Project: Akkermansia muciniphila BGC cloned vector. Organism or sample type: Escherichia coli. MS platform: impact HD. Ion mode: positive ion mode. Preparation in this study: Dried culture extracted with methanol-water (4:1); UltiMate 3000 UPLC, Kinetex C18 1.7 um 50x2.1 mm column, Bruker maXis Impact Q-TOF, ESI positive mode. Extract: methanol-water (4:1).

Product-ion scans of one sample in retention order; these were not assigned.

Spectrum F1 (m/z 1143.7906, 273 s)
above 20% of base peak: 376.2598 / 377.2633 / 393.2865
5-20%: 394.2776
below 5%: 378.2667 / 395.2766

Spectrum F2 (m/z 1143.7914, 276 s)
above 20% of base peak: 376.2600 / 377.2634 / 393.2864
5-20%: 394.2770
below 5%: 378.2655 / 395.2783

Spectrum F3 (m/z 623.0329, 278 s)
above 20% of base peak: 477.9899 / 540.0059 / 558.0175 / 623.0323
5-20%: 289.9442 / 331.9521 / 351.9600 / 393.9705 / 413.9784 / 415.9720 / 455.9868 / 457.9841 / 475.9913 / 541.0077
below 5%: 269.9382 / 333.9504 / 352.9451

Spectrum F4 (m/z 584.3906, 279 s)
above 20% of base peak: 310.2742 / 311.2779
5-20%: 356.1806 / 584.3904
below 5%: 142.0868 / 183.1129 / 439.3155

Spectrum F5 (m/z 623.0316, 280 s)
above 20% of base peak: 477.9886 / 540.0059 / 558.0158 / 623.0319
5-20%: 289.9438 / 331.9548 / 351.9615 / 393.9731 / 398.2399 / 413.9765 / 415.9719 / 455.9865 / 475.9922 / 541.0070
below 5%: 125.9917 / 269.9367 / 329.9604 / 333.9533 / 353.9578 / 395.9633 / 457.9810

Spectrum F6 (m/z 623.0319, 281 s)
above 20% of base peak: 477.9898 / 540.0057 / 558.0170 / 623.0312
5-20%: 289.9402 / 331.9536 / 351.9613 / 393.9695 / 413.9761 / 415.9722 / 455.9881 / 457.9844 / 475.9924 / 541.0040
below 5%: 287.9470 / 353.9565 / 559.0212

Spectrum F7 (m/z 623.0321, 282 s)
above 20% of base peak: 477.9885 / 540.0058 / 558.0167 / 623.0318
5-20%: 331.9545 / 351.9586 / 393.9699 / 413.9787 / 415.9722 / 455.9888 / 475.9936 / 541.0089
below 5%: 287.9472 / 289.9437 / 290.9284 / 329.9579 / 395.9642 / 457.9838 / 559.0192

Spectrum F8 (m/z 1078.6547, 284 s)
above 20% of base peak: 310.2741 / 337.2240 / 365.2183 / 594.3243 / 595.3282 / 1078.6559
5-20%: 230.1141 / 311.2787 / 366.2207 / 457.3437 / 485.3370 / 486.3417 / 577.3015 / 596.3279 / 639.4115 / 849.5513 / 850.5517
below 5%: 183.1505 / 231.1198 / 252.1343 / 312.2824 / 338.2285 / 440.2515 / 458.3435 / 850.4454 / 851.5499 / 1061.6252

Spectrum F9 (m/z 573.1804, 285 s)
above 20% of base peak: 119.0862 / 310.2744 / 377.0549 / 455.1001 / 495.1360
5-20%: 91.0551 / 120.0889 / 311.2793 / 337.0222 / 378.0559 / 417.0886 / 456.1079 / 496.1385 / 511.2141 / 573.1779
below 5%: 83.0490 / 92.0581 / 163.0163 / 197.0342 / 215.0540 / 237.0678 / 313.1964 / 326.3079 / 570.4208

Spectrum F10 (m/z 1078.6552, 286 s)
above 20% of base peak: 310.2744 / 311.2780 / 365.2172 / 485.3341 / 594.3264 / 595.3279 / 1078.6523
5-20%: 183.1494 / 230.1121 / 337.2224 / 366.2210 / 457.3448 / 458.3476 / 577.2949 / 595.1623 / 596.1656 / 596.3319 / 639.4125 / 849.5648 / 850.5545
below 5%: 312.2764 / 398.2458 / 486.3388 / 505.0606 / 741.3965 / 1062.6165

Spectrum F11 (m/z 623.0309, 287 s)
above 20% of base peak: 326.3065 / 477.9895 / 540.0063 / 558.0154 / 623.0311
5-20%: 215.1386 / 331.9524 / 351.9597 / 393.9698 / 413.9759 / 415.9753 / 455.9879 / 475.9943 / 541.0096
below 5%: 289.9420 / 327.3101 / 353.9560 / 478.9878

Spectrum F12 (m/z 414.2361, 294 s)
above 20% of base peak: 396.2277 / 414.2360
5-20%: 329.1707 / 397.2284
below 5%: 116.0733 / 147.1114 / 197.9908 / 330.1718

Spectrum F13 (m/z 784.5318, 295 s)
above 20% of base peak: 376.2584 / 377.2615 / 392.2556
5-20%: 308.1962 / 378.2562 / 393.2531 / 394.2648 / 398.2426 / 414.2368

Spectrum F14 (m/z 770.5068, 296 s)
above 20% of base peak: 120.0807 / 229.1547 / 270.2430 / 367.2970 / 376.2598 / 377.2639 / 398.2417 / 542.3593 / 770.5065
5-20%: 209.0929 / 230.1594 / 394.2697 / 395.2874 / 399.2437 / 543.3633
below 5%: 70.0666 / 121.0865 / 217.1347 / 245.1257 / 271.2473 / 368.2949 / 378.2715 / 393.2872 / 396.2918 / 473.2792 / 544.3636 / 639.4133 / 640.4086

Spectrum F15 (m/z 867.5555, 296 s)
above 20% of base peak: 310.2746 / 383.2288 / 867.5599
5-20%: 229.1550 / 286.1769 / 311.2782 / 384.2311 / 457.3420 / 458.3477 / 485.3376 / 486.3413
below 5%: 312.2830 / 639.4072

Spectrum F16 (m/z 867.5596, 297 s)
above 20% of base peak: 310.2744 / 383.2291 / 867.5595
5-20%: 229.1547 / 286.1749 / 311.2781 / 384.2328 / 457.3423 / 485.3379 / 486.3408
below 5%: 155.0805 / 312.2825 / 458.3461 / 639.4091

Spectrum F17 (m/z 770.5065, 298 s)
above 20% of base peak: 376.2596 / 398.2406
5-20%: 120.0797 / 229.1535 / 270.2410 / 367.2963 / 377.2613 / 394.2700 / 395.2872 / 399.2470 / 542.3577 / 770.5051
below 5%: 209.0939 / 245.1326 / 271.2458 / 310.2756 / 368.2939 / 378.2666 / 393.2898 / 543.3596

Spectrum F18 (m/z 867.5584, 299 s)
above 20% of base peak: 310.2739 / 311.2784 / 383.2292 / 485.3365 / 867.5576
5-20%: 229.1552 / 384.2327 / 457.3441 / 458.3431 / 486.3422
below 5%: 155.0824 / 230.1547 / 286.1786 / 287.1773 / 639.4102

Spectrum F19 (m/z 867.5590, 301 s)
above 20% of base peak: 310.2744 / 311.2760 / 383.2278 / 485.3407 / 867.5583
5-20%: 229.1579 / 286.1772 / 384.2334 / 457.3425 / 458.3488
below 5%: 313.2859 / 639.4135

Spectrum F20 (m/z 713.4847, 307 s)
above 20% of base peak: 310.2741 / 311.2778
5-20%: 229.1554 / 457.3431 / 485.3387 / 713.4859
below 5%: 312.2827 / 458.3461 / 486.3383

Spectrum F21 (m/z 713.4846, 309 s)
above 20% of base peak: 310.2745 / 311.2798
5-20%: 229.1574 / 457.3455 / 485.3404 / 697.3917 / 713.4872
below 5%: 312.2870 / 398.2432 / 458.3455 / 486.3415

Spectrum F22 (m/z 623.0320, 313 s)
above 20% of base peak: 477.9910 / 540.0059 / 558.0153 / 623.0325
5-20%: 289.9429 / 331.9543 / 351.9612 / 393.9709 / 413.9771 / 415.9727 / 455.9878 / 457.9818 / 475.9922 / 541.0064
below 5%: 125.9919 / 269.9376 / 287.9495 / 291.9377 / 333.9487 / 353.9547 / 373.9651 / 395.9664 / 478.9859 / 559.0172

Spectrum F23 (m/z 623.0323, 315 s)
above 20% of base peak: 477.9890 / 540.0063 / 558.0175 / 623.0308
5-20%: 289.9435 / 331.9561 / 351.9596 / 393.9715 / 413.9764 / 415.9741 / 455.9875 / 475.9925 / 541.0110
below 5%: 269.9339 / 287.9478 / 329.9563 / 333.9503 / 391.9729 / 395.9657 / 457.9860 / 478.9864 / 559.0219

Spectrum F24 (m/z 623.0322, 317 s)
above 20% of base peak: 475.9938 / 477.9889 / 540.0062 / 558.0168 / 623.0320
5-20%: 289.9433 / 331.9540 / 351.9601 / 353.9583 / 393.9709 / 413.9770 / 415.9725 / 455.9855 / 457.9804 / 541.0072
below 5%: 125.9918 / 329.9583 / 349.9624 / 478.9846 / 559.0201

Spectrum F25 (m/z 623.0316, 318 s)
above 20% of base peak: 393.9702 / 475.9941 / 477.9883 / 540.0070 / 558.0161 / 623.0312
5-20%: 289.9424 / 331.9552 / 351.9600 / 413.9775 / 415.9727 / 455.9876 / 457.9847 / 541.0082
below 5%: 291.9398 / 353.9547 / 395.9675 / 559.0212

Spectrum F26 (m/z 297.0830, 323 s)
above 20% of base peak: 225.0430 / 265.0174 / 267.0007 / 281.0519 / 283.0312
5-20%: 73.0465 / 84.0821 / 226.0405 / 227.0208 / 229.0124 / 248.9891 / 249.9897 / 266.0185 / 268.0007 / 269.0006 / 282.0494 / 284.0321 / 285.0293

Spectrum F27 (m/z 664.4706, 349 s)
above 20% of base peak: 521.4562 / 522.4582 / 664.4662
5-20%: 135.1186 / 237.2211

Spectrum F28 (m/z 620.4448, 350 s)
above 20% of base peak: 393.9690 / 475.9926 / 477.9890 / 540.0067 / 558.0157
5-20%: 331.9529 / 351.9595 / 413.9768 / 415.9725 / 455.9859 / 541.0083 / 620.4424
below 5%: 125.9934 / 247.9346 / 269.9375 / 289.9430 / 291.9396 / 309.9501 / 329.9570 / 349.9641 / 353.9557 / 371.9636 / 373.9662 / 391.9771 / 395.9651 / 457.9842 / 478.9852 / 559.0235

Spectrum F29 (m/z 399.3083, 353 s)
above 20% of base peak: 399.3086
below 5%: 123.1158

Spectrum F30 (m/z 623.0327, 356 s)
above 20% of base peak: 393.9706 / 455.9880 / 477.9893 / 540.0067 / 558.0172 / 623.0318
5-20%: 289.9443 / 331.9527 / 351.9595 / 353.9552 / 413.9765 / 415.9739 / 457.9818 / 475.9938 / 541.0063
below 5%: 125.9923 / 290.9281 / 291.9363 / 395.9644

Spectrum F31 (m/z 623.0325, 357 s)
above 20% of base peak: 475.9936 / 477.9893 / 540.0062 / 558.0164 / 623.0322
5-20%: 289.9436 / 331.9524 / 351.9602 / 393.9707 / 413.9776 / 415.9716 / 455.9874 / 457.9847 / 541.0092
below 5%: 125.9924 / 290.9250 / 353.9552 / 373.9642 / 478.9862 / 559.0195

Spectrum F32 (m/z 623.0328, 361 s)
above 20% of base peak: 393.9713 / 475.9965 / 477.9883 / 540.0062 / 558.0169 / 623.0316
5-20%: 289.9422 / 331.9533 / 351.9599 / 413.9778 / 415.9716 / 455.9884 / 457.9832 / 541.0084
below 5%: 290.9271 / 353.9544 / 373.9671 / 395.9680 / 478.9891

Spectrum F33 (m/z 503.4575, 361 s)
above 20% of base peak: 123.1173 / 364.3212 / 430.3678 / 431.3722 / 432.3816 / 503.4577
5-20%: 365.3244 / 366.3340 / 402.3747
below 5%: 81.0722 / 110.0592 / 124.1213 / 433.3889 / 486.4244 / 501.3798

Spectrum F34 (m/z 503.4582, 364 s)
above 20% of base peak: 430.3686 / 501.3767 / 503.4588
5-20%: 123.1173 / 364.3213 / 431.3718 / 432.3824
below 5%: 81.0717 / 365.3244

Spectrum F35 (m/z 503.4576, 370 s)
above 20% of base peak: 123.1171 / 430.3669 / 431.3737 / 501.3759 / 503.4581
5-20%: 364.3215 / 402.3657 / 432.3844
below 5%: 184.8880 / 433.3878

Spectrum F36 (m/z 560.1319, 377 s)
above 20% of base peak: 358.0672 / 560.1319
5-20%: 223.0631 / 224.0652 / 225.0600 / 226.0477 / 227.0401 / 285.0108 / 286.0114 / 287.0074 / 288.0060 / 299.0636 / 300.0632 / 301.0595 / 302.0592 / 303.0562 / 356.0716 / 357.0690 / 359.0660
below 5%: 73.0471 / 228.0416 / 268.9995 / 270.0003 / 283.0500 / 355.0690 / 360.0671 / 373.0984 / 375.0916

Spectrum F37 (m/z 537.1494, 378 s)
above 20% of base peak: 223.0639 / 225.0434 / 285.0101 / 299.0618 / 355.0703 / 356.0709
5-20%: 73.0482 / 91.0579 / 167.0558 / 207.0323 / 224.0651 / 226.0440 / 227.0402 / 266.9998 / 281.0516 / 286.0106 / 287.0077 / 300.0633 / 301.0609 / 303.0208 / 357.0674 / 359.0288 / 371.1017 / 373.0857
below 5%: 267.9998 / 283.0310 / 297.0824 / 358.0686

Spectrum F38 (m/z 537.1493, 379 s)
above 20% of base peak: 223.0636 / 225.0430 / 285.0097 / 286.0108 / 299.0623 / 300.0631 / 355.0702 / 356.0703 / 357.0678
5-20%: 73.0473 / 91.0580 / 149.0464 / 167.0553 / 207.0329 / 224.0652 / 226.0437 / 227.0406 / 266.9977 / 281.0503 / 287.0078 / 301.0612 / 303.0204 / 359.0305 / 371.1038 / 373.0810
below 5%: 282.0530 / 304.0201 / 372.1067

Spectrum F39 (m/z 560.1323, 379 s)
above 20% of base peak: 358.0700 / 560.1319
5-20%: 223.0643 / 224.0651 / 225.0566 / 226.0623 / 227.0425 / 287.0059 / 288.0090 / 289.0072 / 299.0618 / 300.0615 / 301.0629 / 301.2113 / 302.0615 / 356.0709 / 357.0677 / 359.0644
below 5%: 91.0602 / 207.0345 / 228.0383 / 285.0088 / 286.0254 / 303.0513 / 355.0737 / 361.0207 / 362.0322 / 375.0721

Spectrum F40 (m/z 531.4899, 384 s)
above 20% of base peak: 123.1178 / 392.3512 / 458.3976 / 459.4038 / 531.4893
5-20%: 124.1215 / 393.3551 / 430.4029 / 460.4159
below 5%: 81.0705

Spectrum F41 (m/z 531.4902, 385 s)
above 20% of base peak: 123.1171 / 392.3527 / 458.3987 / 459.4026 / 460.4109 / 531.4880
5-20%: 81.0711 / 124.1170 / 393.3585 / 394.3683 / 461.4142 / 529.3685
below 5%: 168.0979

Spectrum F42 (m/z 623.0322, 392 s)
above 20% of base peak: 477.9887 / 540.0065 / 558.0167 / 623.0317
5-20%: 331.9531 / 351.9597 / 393.9695 / 413.9774 / 415.9715 / 455.9873 / 475.9939 / 541.0089
below 5%: 289.9425 / 353.9540 / 457.9807 / 559.0226

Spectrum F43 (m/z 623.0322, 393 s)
above 20% of base peak: 393.9708 / 477.9898 / 540.0062 / 558.0173 / 623.0325
5-20%: 331.9556 / 351.9618 / 413.9770 / 415.9745 / 455.9875 / 457.9823 / 475.9948 / 541.0087
below 5%: 125.9924 / 289.9440 / 478.9869 / 559.0195

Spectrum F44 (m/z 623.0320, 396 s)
above 20% of base peak: 393.9710 / 477.9885 / 540.0051 / 558.0160 / 623.0310
5-20%: 331.9545 / 351.9579 / 353.9597 / 413.9761 / 415.9734 / 455.9859 / 475.9927 / 541.0099
below 5%: 245.9368 / 269.9355 / 287.9504 / 289.9422 / 290.9261 / 309.9516 / 373.9662 / 395.9641 / 457.9831 / 559.0209

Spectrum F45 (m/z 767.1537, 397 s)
above 20% of base peak: 767.1523
5-20%: 195.0042 / 577.5276 / 578.5111 / 592.5430
below 5%: 239.2391 / 765.5614

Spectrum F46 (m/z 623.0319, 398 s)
above 20% of base peak: 455.9884 / 475.9935 / 477.9891 / 540.0052 / 558.0158 / 623.0327
5-20%: 289.9436 / 331.9536 / 351.9612 / 393.9685 / 395.9677 / 413.9762 / 415.9726 / 541.0095
below 5%: 287.9473 / 353.9535 / 457.9872 / 478.9833 / 559.0178

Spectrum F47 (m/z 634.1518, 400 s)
above 20% of base peak: 357.0684 / 358.0676 / 634.1515
5-20%: 73.0480 / 223.0641 / 224.0658 / 225.0623 / 227.0418 / 281.0519 / 285.0097 / 286.0102 / 287.0097 / 288.0083 / 299.0641 / 300.0643 / 301.0604 / 302.0593 / 355.0712 / 356.0702 / 359.0663 / 361.0284 / 362.0270 / 373.0978 / 374.0939
below 5%: 226.0421 / 228.0404 / 303.0577 / 363.0249

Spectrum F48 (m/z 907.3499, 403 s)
above 20% of base peak: 907.3501
below 5%: 119.0885 / 515.2005 / 886.3736 / 887.3716

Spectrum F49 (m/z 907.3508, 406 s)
above 20% of base peak: 907.3497
5-20%: 549.4877
below 5%: 734.4742

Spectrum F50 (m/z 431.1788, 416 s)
above 20% of base peak: 429.3188 / 431.1779
5-20%: 415.1455 / 416.1545
below 5%: 417.1494

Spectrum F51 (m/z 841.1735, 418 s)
above 20% of base peak: 841.1700
5-20%: 184.0718 / 417.0301
below 5%: 433.0759
